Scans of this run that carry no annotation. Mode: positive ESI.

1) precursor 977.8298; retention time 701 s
563.5025; 0.17 / 564.5074; 0.23 / 577.5181; 0.38 / 578.5222; 0.54 / 591.5352; 0.12 / 592.5375; 0.18 / 606.5536; 0.04 / 664.6319; 0.04 / 675.6299; 0.06 / 676.6338; 0.11 / 677.6442; 0.43 / 678.6473; 1.00 / 689.6460; 0.10 / 690.6485; 0.23 / 691.6585; 0.06 / 692.6628; 0.14 / 703.6591; 0.29 / 704.6644; 0.70 / 705.6758; 0.04 / 706.6792; 0.13 / 717.6746; 0.05 / 718.6798; 0.14 / 960.9064; 0.04 / 974.8018; 0.03

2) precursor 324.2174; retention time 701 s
86.1033; 0.03 / 149.0227; 0.53 / 205.0841; 0.19 / 264.0256; 0.06 / 279.1574; 0.35 / 324.2129; 1.00

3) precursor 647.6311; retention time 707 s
71.0873; 0.01 / 85.1017; 0.01 / 147.1147; 0.01 / 185.1419; 0.01 / 291.1137; 0.01 / 347.1796; 0.01 / 365.3240; 0.01 / 441.2916; 0.03 / 645.5610; 0.01 / 647.6312; 1.00

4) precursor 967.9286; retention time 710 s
551.4941; 0.01 / 551.5194; 0.02 / 552.5061; 0.07 / 552.5472; 0.01 / 553.5135; 0.06 / 554.4989; 0.02 / 554.5231; 0.03 / 579.5159; 0.01 / 579.5463; 0.01 / 580.5317; 0.02 / 580.5552; 0.01 / 581.5270; 0.02 / 581.5582; 0.02 / 582.5215; 0.01 / 582.5574; 0.02 / 663.6342; 0.01 / 664.6308; 0.01 / 664.6526; 0.01 / 665.5822; 0.01 / 665.6356; 0.05 / 666.6312; 0.04 / 666.6799; 0.01 / 668.6122; 0.01 / 691.6582; 0.03 / 692.6533; 0.03 / 692.6774; 0.05 / 693.6729; 0.17 / 694.6683; 0.18 / 721.6837; 0.01 / 722.6617; 0.01 / 722.6971; 0.01 / 882.7810; 0.01 / 907.7857; 0.01 / 909.7812; 0.01 / 964.7299; 0.01 / 967.9335; 1.00

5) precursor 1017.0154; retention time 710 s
265.2529; 0.02 / 577.5166; 0.04 / 603.5339; 0.65 / 605.5486; 0.08 / 631.5660; 0.09 / 689.6451; 0.11 / 715.6605; 0.08 / 717.6748; 1.00 / 743.6911; 0.05 / 745.7063; 0.03 / 999.9298; 0.08 / 1013.7104; 0.02

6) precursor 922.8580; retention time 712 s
367.3375; 0.04 / 621.5626; 0.08 / 623.5767; 1.00 / 649.5923; 0.48 / 651.6093; 0.04 / 922.8611; 0.97

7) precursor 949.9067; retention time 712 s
623.5790; 0.03 / 624.5801; 0.06 / 649.5927; 0.46 / 650.5947; 1.00 / 676.6127; 0.03

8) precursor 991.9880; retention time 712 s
549.4915; 0.02 / 550.4861; 0.03 / 577.5200; 0.56 / 578.5234; 0.75 / 605.5486; 0.09 / 606.5546; 0.13 / 664.6349; 0.02 / 689.6442; 0.11 / 690.6500; 0.24 / 691.6614; 0.45 / 692.6649; 1.00 / 717.6761; 0.32 / 718.6810; 0.80 / 719.6937; 0.05 / 720.6968; 0.14 / 974.9221; 0.03 / 988.7710; 0.03

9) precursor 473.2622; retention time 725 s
59.0631; 0.12 / 88.1132; 0.03 / 102.1287; 0.01 / 122.0715; 0.01 / 210.9950; 0.02 / 218.9453; 0.01 / 301.1477; 0.03 / 302.1472; 0.02 / 357.1578; 0.02 / 413.2691; 0.31 / 414.2574; 0.02 / 415.2736; 0.02 / 437.0133; 0.03 / 454.8989; 0.02 / 455.3385; 0.02 / 456.3300; 0.02 / 473.2618; 1.00

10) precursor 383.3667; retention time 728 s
81.0702; 0.03 / 95.0862; 0.03 / 121.1000; 0.03 / 123.1158; 0.02 / 133.0995; 0.02 / 135.1151; 0.03 / 147.1151; 0.04 / 149.1304; 0.03 / 159.1153; 0.03 / 161.1330; 0.02 / 163.1469; 0.03 / 175.1473; 0.05 / 189.1622; 0.05 / 203.1803; 0.02 / 205.1967; 0.02 / 217.1956; 0.03 / 229.1952; 0.03 / 257.2227; 0.02 / 259.2412; 0.03 / 271.2421; 0.03 / 287.2728; 0.04 / 301.1386; 1.00 / 301.2895; 0.24 / 313.2885; 0.13

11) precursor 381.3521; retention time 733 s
60.0826; 0.04 / 102.1280; 1.00 / 103.1308; 0.45 / 159.1155; 0.02 / 299.2744; 0.05 / 311.2737; 0.04 / 381.3527; 0.30

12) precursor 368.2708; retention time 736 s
88.1127; 1.00 / 89.1158; 0.51 / 90.1197; 0.08 / 102.1253; 0.02 / 199.9642; 0.04 / 323.3182; 0.09 / 368.2683; 0.73

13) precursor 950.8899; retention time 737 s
367.3300; 0.02 / 369.3569; 0.02 / 595.5402; 0.02 / 603.5121; 0.01 / 603.5395; 0.03 / 621.5692; 0.05 / 623.5727; 0.12 / 627.5378; 0.05 / 649.5904; 0.62 / 651.5375; 0.04 / 651.6064; 0.42 / 677.6598; 0.03 / 890.6851; 0.02 / 933.7597; 0.03 / 933.7922; 0.03 / 933.8455; 0.02 / 950.8849; 1.00

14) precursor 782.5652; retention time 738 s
184.0727; 0.03 / 243.2109; 0.01 / 258.2324; 0.01 / 288.2766; 0.01 / 369.3518; 0.21 / 370.3546; 0.35 / 371.3585; 0.17 / 396.3896; 0.01 / 397.3970; 0.01 / 577.5173; 0.02 / 599.4977; 0.08 / 723.4968; 0.09 / 765.7404; 0.07 / 782.5659; 1.00

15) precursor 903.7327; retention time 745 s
603.5337; 0.54 / 604.5389; 1.00 / 886.7959; 0.06 / 903.7297; 0.08

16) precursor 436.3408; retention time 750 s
71.0855; 0.02 / 88.1112; 0.03 / 102.1285; 0.01 / 113.0602; 0.01 / 113.1318; 0.02 / 149.0227; 0.41 / 167.0336; 0.07 / 217.0537; 0.06 / 261.0439; 0.13 / 261.1486; 0.03 / 263.0532; 0.02 / 279.1602; 0.06 / 293.1669; 0.01 / 349.2237; 0.01 / 354.2597; 0.02 / 375.9663; 0.01 / 377.1300; 0.40 / 391.2879; 0.54 / 395.1020; 0.04 / 395.1349; 0.02 / 401.3164; 0.03 / 401.3444; 0.01 / 419.3222; 0.07 / 436.3430; 1.00

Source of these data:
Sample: run type: pooled QC; method: positive mode QTOF
Title: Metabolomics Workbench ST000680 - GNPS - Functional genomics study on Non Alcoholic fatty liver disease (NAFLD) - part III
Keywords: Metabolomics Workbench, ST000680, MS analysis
